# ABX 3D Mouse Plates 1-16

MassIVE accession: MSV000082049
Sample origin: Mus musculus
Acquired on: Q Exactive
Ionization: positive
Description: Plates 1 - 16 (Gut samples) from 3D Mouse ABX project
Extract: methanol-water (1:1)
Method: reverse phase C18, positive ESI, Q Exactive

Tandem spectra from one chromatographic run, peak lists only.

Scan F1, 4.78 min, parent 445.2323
peak        Ion m/z     height (%)
===================================
1           445.2304    100
2           427.2462    32
3           81.0701     14
4           106.0499    13
5           138.0922    10
6           121.1015    9
7           294.9079    9

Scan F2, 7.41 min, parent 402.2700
peak        Ion m/z     height (%)
===================================
1           402.2704    100
2           329.1766    5
3           81.0703     5
4           124.8976    5
5           67.0542     4

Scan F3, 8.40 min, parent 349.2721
peak        Ion m/z     height (%)
===================================
1           349.2719    100
2           59.0496     11
3           337.0012    6
4           56.9136     5
